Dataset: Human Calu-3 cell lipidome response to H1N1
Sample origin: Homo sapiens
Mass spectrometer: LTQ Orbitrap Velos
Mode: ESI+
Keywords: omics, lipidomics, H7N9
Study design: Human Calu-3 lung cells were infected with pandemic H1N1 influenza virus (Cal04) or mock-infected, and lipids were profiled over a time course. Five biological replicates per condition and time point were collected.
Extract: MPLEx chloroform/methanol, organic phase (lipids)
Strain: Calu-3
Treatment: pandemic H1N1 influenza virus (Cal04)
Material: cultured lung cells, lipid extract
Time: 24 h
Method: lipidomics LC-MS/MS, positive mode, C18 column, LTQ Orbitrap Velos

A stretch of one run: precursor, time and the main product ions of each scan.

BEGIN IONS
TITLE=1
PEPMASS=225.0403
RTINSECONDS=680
105.0324 100
209.0261 23
166.9554 14
211.0056 13
207.1717 10
147.0425 9
197.0938 9
165.0525 7
179.1773 6
109.1000 4
95.0847 4
123.1156 4
184.8869 3
207.1453 3
182.1515 3
137.1311 2
123.0802 2
END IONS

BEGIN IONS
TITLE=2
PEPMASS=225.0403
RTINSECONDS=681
208.9516 100
207.1293 82
105.0690 28
189.0797 25
179.1943 10
151.1055 9
169.1231 7
165.0217 7
167.1179 7
137.1347 7
208.0824 6
125.1179 5
143.0510 5
183.0669 5
197.0926 4
193.1055 4
216.9725 4
149.1034 4
168.0855 3
111.1212 3
127.1049 3
211.0006 3
182.1057 2
END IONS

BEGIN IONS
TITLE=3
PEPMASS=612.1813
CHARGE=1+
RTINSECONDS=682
595.1672 100
357.0587 16
355.1274 15
603.8123 12
355.9968 9
595.9826 3
END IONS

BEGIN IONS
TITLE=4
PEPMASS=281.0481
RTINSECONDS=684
263.1748 100
235.1474 24
253.1544 21
245.1876 19
264.1881 12
239.0497 11
207.1473 11
225.2362 9
221.0482 8
149.0771 7
223.1393 7
155.0259 6
209.1248 6
177.0555 5
179.1425 5
237.1266 5
169.1422 4
161.0502 3
139.1283 3
135.0809 3
111.1184 3
137.0994 2
216.9838 2
165.1310 2
253.8062 2
251.0599 2
252.2600 2
189.1259 2
199.2075 2
166.1150 2
END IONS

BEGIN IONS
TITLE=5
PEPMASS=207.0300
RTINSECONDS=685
129.0761 100
189.0646 37
151.0793 13
179.1955 9
149.0500 9
192.9109 8
91.0952 8
166.1903 5
109.0436 5
137.0474 3
204.1712 2
165.1210 2
145.1662 2
147.1884 2
END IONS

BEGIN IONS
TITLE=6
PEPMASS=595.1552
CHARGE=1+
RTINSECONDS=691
539.0934 100
565.2032 24
537.2615 12
577.2798 10
578.2634 6
406.8427 6
576.4838 4
509.1270 4
535.0793 3
531.8298 3
550.9731 2
540.1873 2
END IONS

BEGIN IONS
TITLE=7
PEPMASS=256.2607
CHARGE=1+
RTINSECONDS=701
238.1534 100
239.1346 58
214.0048 10
196.9084 10
196.1960 9
211.1985 8
126.0735 7
210.1393 6
200.1467 6
239.9279 5
123.1113 5
166.1848 4
97.0982 4
98.1031 4
186.1974 4
172.1222 3
180.1785 3
128.0932 3
70.9084 3
213.1642 2
234.7804 2
115.0429 2
94.0974 2
END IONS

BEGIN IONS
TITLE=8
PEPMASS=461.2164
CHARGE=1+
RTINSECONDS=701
461.2162 100
353.1834 55
405.1541 19
165.0292 11
297.1216 6
241.0592 3
109.0401 1
END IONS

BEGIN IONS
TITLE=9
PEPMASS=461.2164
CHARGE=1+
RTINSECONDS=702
405.1920 100
353.1506 94
461.2155 18
443.2694 12
401.1272 8
353.7884 7
416.9708 6
452.3508 5
444.2877 4
297.1812 4
340.9959 3
359.2619 2
420.0833 2
END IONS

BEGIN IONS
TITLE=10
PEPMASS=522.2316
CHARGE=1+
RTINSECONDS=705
449.1430 100
505.2344 55
504.4751 18
466.2439 14
337.3456 5
463.7530 4
462.2548 3
END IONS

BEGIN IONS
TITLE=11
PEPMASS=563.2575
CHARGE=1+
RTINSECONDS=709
507.2635 100
546.4494 27
416.1717 19
545.4218 19
554.6105 19
544.6238 19
502.7346 16
520.2762 14
479.0345 12
525.3862 11
413.2915 11
503.3888 10
535.1947 10
414.3769 9
387.0509 8
442.1462 8
536.8058 7
506.1581 6
509.2415 6
505.3263 6
550.1930 5
283.1190 5
500.2307 5
455.8201 5
547.3594 5
487.1997 5
477.8917 4
443.2920 4
555.4775 4
524.2781 4
528.2618 4
400.1605 4
519.0445 4
363.1653 4
531.1382 4
521.1707 4
END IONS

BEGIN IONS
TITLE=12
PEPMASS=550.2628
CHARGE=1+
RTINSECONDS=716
393.0815 100
449.1428 93
260.9887 19
337.0200 16
221.0813 10
225.0400 5
149.0434 5
239.0921 5
281.0451 3
94.1082 3
183.8329 3
345.8642 2
137.1502 2
382.3054 2
END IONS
